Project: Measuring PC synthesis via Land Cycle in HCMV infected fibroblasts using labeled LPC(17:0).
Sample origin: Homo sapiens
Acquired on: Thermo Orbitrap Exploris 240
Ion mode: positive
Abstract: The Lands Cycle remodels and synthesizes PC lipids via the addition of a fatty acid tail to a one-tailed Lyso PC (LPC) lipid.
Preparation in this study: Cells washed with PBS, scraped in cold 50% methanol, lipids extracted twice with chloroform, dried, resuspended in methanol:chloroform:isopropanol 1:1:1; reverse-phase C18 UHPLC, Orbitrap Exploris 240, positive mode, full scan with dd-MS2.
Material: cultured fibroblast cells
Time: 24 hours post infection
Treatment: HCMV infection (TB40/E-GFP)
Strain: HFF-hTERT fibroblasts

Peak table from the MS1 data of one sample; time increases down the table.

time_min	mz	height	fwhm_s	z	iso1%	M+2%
2.14	837.1908	1.5e5	10	-	-	-
2.14	260.1724	7.5e4	4	-	-	-
2.15	530.2383	8.7e5	29	1	38	-
2.15	793.1644	5.3e5	17	-	-	-
2.15	879.2107	4.1e5	17	1	56	-
2.15	388.0999	1.5e5	13	-	-	-
2.15	618.4693	1.2e5	11	-	-	-
2.15	537.1655	9.1e4	14	-	-	-
2.15	359.0766	8.8e4	6	-	-	-
2.16	348.0652	9.6e4	8	-	-	-
2.16	305.1597	7.5e4	6	-	-	-
2.17	424.0511	1.5e5	12	-	-	-
2.17	717.0295	1.0e5	4	-	-	-
2.18	454.2965	1.2e5	6	-	-	-
2.18	952.2298	1.2e5	17	-	-	-
2.20	481.2111	8.7e4	5	-	-	-
2.21	1188.2970	2.8e5	12	-	-	-
2.21	708.2650	1.3e5	4	-	-	-
2.21	794.1672	1.2e5	12	-	-	-
2.22	486.2122	5.1e5	23	-	-	-
2.22	612.1833	1.6e5	6	-	-	-
2.22	834.2398	1.3e5	4	-	-	-
2.22	342.0690	8.8e4	14	-	-	-
2.23	665.1889	9.4e4	3	-	-	-
2.24	507.3766	1.7e5	8	-	-	-
2.25	645.1481	5.5e5	17	-	-	-
2.25	208.2060	1.9e5	6	-	-	-
2.25	237.0760	1.7e5	4	-	-	-
2.25	688.1710	1.2e5	6	-	-	-
2.26	328.1448	1.7e5	7	-	-	-
2.28	207.0652	1.9e5	16	-	-	-
2.29	682.2127	7.7e5	19	-	-	-
2.29	488.1914	5.9e5	14	1	34	-
2.29	559.4246	5.6e5	21	-	-	-
2.29	680.2605	4.6e5	14	-	-	-
2.29	687.1685	3.8e5	16	-	-	-
2.29	298.2740	3.3e5	23	-	-	-
2.29	394.2223	2.9e5	3	-	-	-
2.29	219.1746	2.6e5	6	-	-	-
2.29	441.2245	2.3e5	6	-	-	-
2.30	471.1647	6.5e5	14	-	-	-
2.30	598.1710	6.4e5	12	-	-	-
2.30	903.2680	5.8e5	10	-	-	-
2.30	709.0160	4.3e5	9	-	-	-
2.30	676.2390	4.0e5	12	-	-	-
2.30	715.0328	3.8e5	17	-	-	-
2.30	855.0207	2.5e5	7	-	-	-
2.30	1039.3937	2.3e5	9	-	-	-
2.30	499.3825	1.9e5	9	-	-	-
2.30	826.9311	1.9e5	4	-	-	-
2.30	1022.2705	1.8e5	5	-	-	-
2.31	1220.2717	9.6e5	18	1	51	-
2.31	341.0656	6.2e5	11	-	-	-
2.31	717.0302	2.5e5	5	-	-	-
2.32	427.1387	5.4e5	26	-	-	-
2.32	650.2222	3.0e5	6	-	-	-
2.32	768.9721	3.0e5	14	-	-	-
2.32	493.1466	2.4e5	11	-	-	-
2.34	683.2160	3.9e5	14	-	-	-
2.34	1215.3158	3.1e5	10	-	-	-
2.35	1233.2006	9.9e5	30	-	-	-
2.35	664.2388	9.2e5	29	-	-	-
2.35	210.1933	4.2e5	12	-	-	-
2.35	641.1950	3.6e5	13	-	-	-
2.35	675.5082	3.4e5	17	-	-	-
2.35	659.1162	2.7e5	13	-	-	-
2.35	875.2572	2.5e5	6	-	-	-
2.36	995.3667	9.2e5	11	1	58	-
2.36	659.0708	6.5e5	26	-	-	-
2.36	986.2091	6.4e5	11	-	-	-
2.36	787.0325	3.3e5	21	-	-	-
2.36	1236.2037	3.3e5	26	1	122	-
2.36	723.2839	2.9e5	15	-	-	-
2.36	1232.3244	2.8e5	9	-	-	-
2.36	761.2206	2.6e5	29	-	-	-
2.37	617.4662	4.3e5	16	-	-	-
2.37	550.1706	4.0e5	11	-	-	-
2.37	485.3947	2.4e5	6	-	-	-
2.38	444.1653	8.1e5	23	1	46	-
2.38	874.2553	5.1e5	36	-	-	-
2.38	338.2667	4.5e5	17	-	-	-
2.38	996.2561	4.3e5	8	-	-	-
2.38	259.1693	3.8e5	6	-	-	-
2.38	367.2381	2.9e5	16	-	-	-
2.38	489.2434	2.6e5	11	-	-	-
2.39	662.0893	6.0e5	21	-	-	-
2.39	1191.2161	4.9e5	28	-	-	-
2.39	533.1437	3.6e5	8	-	-	-
2.39	1179.2539	3.3e5	24	-	-	-
2.39	624.2361	2.9e5	6	-	-	-
2.40	658.0781	7.4e5	34	-	-	-
2.40	1235.2020	7.3e5	29	-	-	-
2.40	722.2802	6.0e5	14	-	-	-
2.40	660.0748	3.6e5	15	-	-	-
2.40	1214.3127	3.3e5	17	-	-	-
2.40	608.1760	2.4e5	23	-	-	-
2.41	719.0445	5.1e5	33	-	-	-
2.41	651.0570	3.6e5	20	-	-	-
2.42	358.2013	2.8e5	16	-	-	-
2.43	711.0137	3.6e5	18	-	-	-
